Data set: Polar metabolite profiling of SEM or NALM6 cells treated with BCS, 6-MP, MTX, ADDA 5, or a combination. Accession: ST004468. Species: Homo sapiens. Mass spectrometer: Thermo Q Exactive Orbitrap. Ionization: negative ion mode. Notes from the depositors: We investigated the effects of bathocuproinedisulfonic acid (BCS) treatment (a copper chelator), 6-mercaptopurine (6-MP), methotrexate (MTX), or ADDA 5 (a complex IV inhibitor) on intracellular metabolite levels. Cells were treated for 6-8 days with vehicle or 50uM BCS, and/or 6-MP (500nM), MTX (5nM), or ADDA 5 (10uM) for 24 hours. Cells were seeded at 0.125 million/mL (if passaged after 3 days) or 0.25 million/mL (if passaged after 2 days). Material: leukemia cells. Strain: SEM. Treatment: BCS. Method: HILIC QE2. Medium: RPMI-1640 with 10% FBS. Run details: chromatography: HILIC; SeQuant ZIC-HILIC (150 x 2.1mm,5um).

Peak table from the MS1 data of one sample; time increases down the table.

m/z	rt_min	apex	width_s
675.072	9.93	1.4e6	9
352.997	9.93	2.3e5	9
318.047	9.93	1.7e5	32
343.020	9.93	1.8e6	9
291.083	9.93	1.4e6	13
78.959	9.93	1.4e6	7
259.057	9.93	8.2e5	12
151.052	9.93	5.1e5	25
193.063	9.93	4.2e5	13
108.005	9.93	3.0e5	34
433.071	9.93	2.6e5	15
546.099	9.93	2.5e5	9
109.042	9.93	2.3e5	19
566.980	9.93	2.1e5	12
142.052	9.93	2.1e5	22
341.045	9.93	1.9e5	16
499.061	9.93	1.8e5	11
362.053	9.93	1.8e5	10
364.037	9.95	3.7e5	13
247.094	9.96	6.6e5	16
199.026	9.96	4.8e5	18
80.975	9.96	3.3e5	12
155.036	9.96	2.4e5	19
172.063	9.96	1.9e5	16
319.031	9.97	7.1e5	12
385.016	9.97	2.2e5	12
275.041	9.98	1.6e6	19
76.012	9.98	4.0e5	10
199.991	9.98	3.2e5	22
213.002	9.98	2.6e5	16
446.034	9.98	2.3e5	11
979.133	9.98	2.2e5	13
124.042	10.00	3.4e5	20
110.992	10.00	2.2e5	37
212.057	10.00	2.0e5	28
198.987	10.00	1.8e5	9
336.105	10.02	3.3e5	16
94.981	10.03	2.7e6	6
413.066	10.03	1.0e6	23
381.044	10.03	9.8e5	18
365.084	10.03	5.4e5	13
196.062	10.03	3.4e5	19
229.036	10.03	2.1e5	13
160.042	10.03	1.9e5	20
248.078	10.05	4.1e5	13
289.020	10.05	2.7e5	16
447.991	10.05	1.8e5	11
94.981	10.08	2.7e6	4
274.057	10.08	1.0e6	23
189.053	10.08	7.3e5	32
136.042	10.08	3.7e5	34
346.056	10.08	3.5e5	15
267.072	10.08	3.2e5	13
458.040	10.08	2.4e5	16
232.047	10.08	2.3e5	18
364.070	10.08	2.2e5	19
219.052	10.08	1.7e5	19
71.014	10.10	1.9e6	7
249.062	10.10	3.9e5	20
98.025	10.10	3.4e5	94
147.024	10.10	2.8e5	9
318.094	10.13	5.5e5	11
481.039	10.13	4.0e5	10
382.080	10.13	3.3e5	13
243.026	10.15	2.7e5	13
339.057	10.15	7.7e5	18
457.056	10.15	6.5e5	21
218.031	10.15	5.1e5	39
128.000	10.15	4.0e5	41
313.044	10.15	3.9e5	12
323.028	10.15	3.0e5	12
447.090	10.15	2.7e5	16
146.984	10.15	2.6e5	9
381.543	10.15	2.5e5	12
190.950	10.15	2.1e5	9
346.046	10.15	1.9e5	9
279.947	10.15	1.7e5	15
186.954	10.18	2.5e5	18
302.534	10.19	1.2e6	12
147.025	10.20	7.1e5	13
217.036	10.20	5.3e5	56
191.013	10.20	5.2e5	7
87.006	10.20	2.6e5	10
167.046	10.20	2.5e5	19
602.134	10.20	1.9e5	15
119.036	10.22	1.4e6	6
365.054	10.22	6.3e5	15
86.033	10.22	4.3e5	19
613.142	10.22	4.1e5	13
258.038	10.22	3.0e5	11
566.114	10.22	2.7e5	20
147.020	10.22	2.5e5	12
153.021	10.22	1.9e5	18
361.018	10.24	7.2e5	11
89.024	10.25	2.4e6	37
147.039	10.25	3.3e5	6
375.068	10.25	2.9e5	13
191.032	10.25	2.5e5	9
263.017	10.25	2.4e5	11
410.047	10.27	3.0e6	18
193.024	10.27	1.5e6	19
425.003	10.27	1.0e6	22
191.012	10.27	7.9e5	20
191.028	10.27	6.8e5	15
211.035	10.27	6.0e5	16
208.047	10.27	4.9e5	19
86.001	10.27	3.5e5	18
191.090	10.27	3.3e5	19
251.017	10.27	3.0e5	15
118.024	10.27	2.2e5	20
72.017	10.27	1.7e5	18
281.028	10.29	4.7e5	16
405.029	10.29	4.2e5	20
253.050	10.29	2.0e5	10
341.073	10.30	1.4e6	18
423.040	10.30	8.2e5	16
131.025	10.30	7.4e5	20
73.029	10.30	6.8e5	22
217.017	10.30	5.6e5	19
617.032	10.30	5.2e5	12
599.020	10.30	4.2e5	11
584.124	10.30	3.7e5	16
146.019	10.30	3.3e5	37
755.079	10.30	3.0e5	10
299.039	10.30	2.4e5	16
303.083	10.30	2.2e5	12
185.113	10.30	2.0e5	41
131.000	10.32	1.4e6	22
512.089	10.32	7.1e5	15
441.050	10.32	6.8e5	16
379.029	10.32	5.6e5	10
530.100	10.32	5.0e5	17
341.975	10.32	2.4e5	13
601.071	10.32	2.0e5	15
449.105	10.32	1.8e5	19
317.050	10.32	1.8e5	15
187.026	10.32	1.7e5	38
94.030	10.32	1.7e5	7
343.029	10.34	4.1e5	19
390.037	10.35	2.3e6	20
443.014	10.35	1.0e6	19
151.052	10.35	4.5e5	15
635.042	10.35	3.8e5	12
520.991	10.35	3.6e5	13
147.040	10.35	2.7e5	10
461.024	10.35	2.5e5	16
502.980	10.35	2.3e5	16
84.017	10.35	2.1e5	20
539.068	10.35	2.1e5	9
165.020	10.35	2.1e5	93
342.076	10.35	2.0e5	18
199.026	10.35	1.8e5	10
115.078	10.35	1.7e5	6
123.010	10.35	1.7e5	29
171.031	10.35	1.7e5	7
361.040	10.36	3.1e5	20
294.083	10.37	1.4e6	27
183.972	10.37	1.3e6	23
227.961	10.37	7.8e5	25
102.028	10.37	4.6e5	25
465.088	10.37	4.5e5	27
163.052	10.37	3.0e5	13
558.096	10.37	2.8e5	11
216.052	10.37	2.4e5	22
343.016	10.37	2.0e5	12
293.176	10.37	1.8e5	50
193.063	10.37	1.8e5	12
213.002	10.37	1.7e5	13
255.062	10.37	1.7e5	12
366.068	10.39	1.2e6	26
152.982	10.39	5.3e5	29
147.079	10.39	4.1e5	10
155.001	10.39	3.8e5	10
382.965	10.39	3.8e5	19
181.063	10.39	2.2e5	10
258.062	10.39	1.7e5	32
129.026	10.42	4.8e5	9
368.008	10.42	4.2e5	15
190.073	10.42	3.5e5	32
276.073	10.42	3.1e5	13
504.009	10.42	2.6e5	9
234.062	10.42	2.4e5	24
183.031	10.42	1.9e5	23
633.027	10.42	1.8e5	8
615.016	10.42	1.8e5	8
421.024	10.44	3.1e5	11
130.024	10.44	2.7e6	4
440.998	10.44	7.7e5	9
327.047	10.44	2.1e5	12
231.028	10.44	2.0e5	5
424.042	10.46	2.1e6	15
399.042	10.47	9.7e5	11
417.053	10.47	7.8e5	12
140.037	10.47	5.1e5	16
72.993	10.47	4.5e5	21
119.000	10.47	4.3e5	10
166.016	10.47	4.1e5	15
165.030	10.47	4.1e5	15
233.011	10.47	3.2e5	16
422.988	10.47	2.7e5	13
77.013	10.47	2.2e5	13
596.073	10.47	2.1e5	16
118.052	10.47	1.8e5	18
251.041	10.47	1.7e5	14
518.975	10.47	1.7e5	12
75.026	10.47	1.6e5	16
406.032	10.49	2.3e6	13
184.026	10.49	1.0e6	13
170.047	10.49	4.8e5	18
189.022	10.49	4.1e5	15
155.001	10.49	3.3e5	6
147.038	10.49	2.9e5	15
325.078	10.49	2.8e5	10
289.068	10.49	2.7e5	14
520.004	10.49	2.4e5	10
152.036	10.49	2.2e5	32
138.987	10.49	1.7e5	40
228.997	10.52	1.1e6	15
127.005	10.52	9.9e5	24
438.982	10.52	5.2e5	11
232.047	10.52	2.2e5	19
201.005	10.54	9.1e5	18
574.091	10.54	3.3e5	16
459.000	10.54	3.0e5	13
456.993	10.56	2.1e5	13
437.019	10.57	1.5e6	12
260.041	10.57	2.0e5	19
453.994	10.59	3.2e5	13
154.982	10.62	3.1e5	16
261.109	10.62	2.3e5	10
263.077	10.62	1.9e5	10
171.140	10.62	1.7e5	426
128.037	10.64	1.2e6	30
86.025	10.64	2.6e5	28
467.045	10.64	2.4e5	12
482.082	10.64	2.1e5	12
88.988	10.66	4.3e5	78
172.026	10.66	2.0e5	25
302.052	10.68	2.3e6	24
333.059	10.68	1.1e6	12
259.022	10.69	8.7e5	12
323.062	10.71	7.4e5	17
337.089	10.71	3.2e5	32
303.055	10.71	2.9e5	24
96.970	10.74	1.7e6	9
578.960	10.76	1.4e6	22
376.021	10.76	6.6e5	12
377.017	10.76	2.7e6	12
161.047	10.76	2.4e6	15
349.022	10.76	1.5e6	12
392.016	10.76	1.5e6	19
394.031	10.76	8.7e5	12
365.054	10.76	5.1e5	9
141.021	10.76	3.6e5	18
335.976	10.76	3.3e5	20
351.094	10.76	3.3e5	57
453.089	10.76	3.1e5	19
369.031	10.76	2.6e5	10
292.067	10.76	2.4e5	19
407.083	10.76	2.2e5	23
360.026	10.76	2.2e5	10
239.078	10.76	2.1e5	15
166.055	10.76	1.7e5	36
201.039	10.76	1.7e5	9
337.041	10.76	1.7e5	20
291.017	10.76	1.7e5	10
177.005	10.79	2.9e6	13
115.005	10.79	2.8e6	15
94.981	10.79	2.8e6	34
319.012	10.79	1.5e6	9
362.005	10.79	1.1e6	9
106.024	10.79	7.0e5	16
333.027	10.79	4.6e5	10
125.026	10.79	4.1e5	16
348.026	10.79	3.9e5	12
247.027	10.79	2.6e5	9
321.027	10.79	2.1e5	20
203.001	10.79	2.0e5	12
135.020	10.79	1.8e5	12
396.972	10.79	1.7e5	16
318.015	10.81	3.5e5	9
275.021	10.81	1.7e5	9
361.022	10.81	8.6e5	10
78.959	10.81	4.6e5	21
242.055	10.81	3.0e5	13
379.966	10.81	2.8e5	24
198.987	10.81	2.6e5	16
476.048	10.81	2.5e5	11
139.053	10.81	2.3e5	12
382.063	10.81	2.0e5	4
243.062	10.83	1.5e6	12
96.970	10.84	2.0e6	27
345.058	10.84	1.9e6	13
134.019	10.84	8.8e5	12
168.992	10.84	5.4e5	12
121.042	10.84	2.7e5	16
236.042	10.84	2.6e5	9
183.042	10.84	2.3e5	16
445.053	10.84	2.3e5	11
322.078	10.84	2.2e5	24
283.057	10.84	2.1e5	10
264.072	10.84	1.7e5	22
350.073	10.86	3.8e5	16
192.052	10.86	1.5e6	12
213.052	10.86	3.0e5	16
356.063	10.86	2.9e5	12
193.036	10.86	2.2e5	13
365.036	10.89	4.2e5	13
134.047	10.89	2.1e5	10
257.042	10.89	2.0e5	13
359.007	10.89	1.9e5	12
206.031	10.89	1.8e5	22
174.014	10.89	1.7e5	19
452.049	10.89	1.7e5	14
465.089	10.91	1.4e6	14
289.033	10.91	1.2e6	15
170.995	10.91	7.6e5	13
338.073	10.91	7.2e5	13
88.988	10.91	6.4e5	12
100.040	10.91	4.6e5	84
109.042	10.91	1.8e5	41
266.088	10.94	9.5e5	12
118.016	10.94	2.9e5	19
218.031	10.94	1.7e5	12
389.017	10.96	3.2e5	11
237.025	10.96	2.2e5	19
146.011	10.96	2.1e5	12
426.982	10.96	1.7e5	6
88.988	10.99	1.0e6	4
201.052	10.99	1.9e5	16
361.042	10.99	1.7e5	15
365.084	11.01	2.6e6	15
137.035	11.01	2.1e6	6
497.055	11.01	2.3e5	11
149.010	11.01	1.8e5	9
135.072	11.04	1.1e6	9
452.992	11.04	1.8e5	4
424.055	11.04	1.7e5	10
573.107	11.05	1.8e5	13
135.025	11.06	1.4e6	13
164.057	11.06	1.3e6	19
332.062	11.06	8.3e5	19
134.991	11.06	5.4e5	7
367.987	11.06	2.5e5	9
281.464	11.06	2.3e5	8
422.993	11.08	4.6e5	26
516.973	11.08	2.2e5	9
88.988	11.08	1.3e6	21
307.048	11.08	1.1e6	19
264.473	11.08	7.9e5	14
78.959	11.08	6.6e5	18
273.025	11.08	3.7e5	12
378.037	11.08	2.9e5	31
208.047	11.08	2.8e5	15
278.057	11.08	2.7e5	19
447.992	11.08	2.2e5	10
422.999	11.10	3.5e5	20
456.993	11.11	2.8e6	19
438.982	11.11	1.6e6	12
134.049	11.11	1.6e6	18
392.904	11.11	1.6e6	13
117.021	11.11	1.5e6	10
437.019	11.11	1.4e6	37
282.020	11.11	7.3e5	7
157.013	11.11	5.3e5	46
423.047	11.11	3.5e5	21
587.980	11.11	3.1e5	16
563.936	11.11	1.8e5	12
422.786	11.11	1.7e5	12
535.971	11.11	1.7e5	13
647.006	11.13	9.1e5	11
415.037	11.13	1.8e6	21
566.052	11.13	9.4e5	14
367.486	11.13	8.1e5	11
350.042	11.13	3.9e5	41
306.052	11.13	2.7e5	19
228.984	11.13	2.5e5	6
158.926	11.13	2.1e5	16
264.976	11.13	1.9e5	7
422.796	11.13	1.8e5	18
116.037	11.13	1.7e5	58
545.968	11.15	4.7e5	16
257.981	11.16	1.2e6	4
379.033	11.16	1.0e6	31
304.982	11.16	4.7e5	49
136.037	11.16	3.3e5	10
138.987	11.16	2.9e5	7
281.051	11.16	2.8e5	7
648.009	11.16	2.3e5	10
307.067	11.16	2.2e5	15
602.988	11.16	1.9e5	5
757.966	11.16	1.7e5	13
351.038	11.18	1.6e6	41
363.068	11.18	1.5e6	26
135.073	11.18	1.2e6	13
402.995	11.18	9.1e5	13
534.970	11.18	6.0e5	18
303.036	11.18	2.9e5	19
346.056	11.18	2.3e5	3
423.254	11.18	2.1e5	5
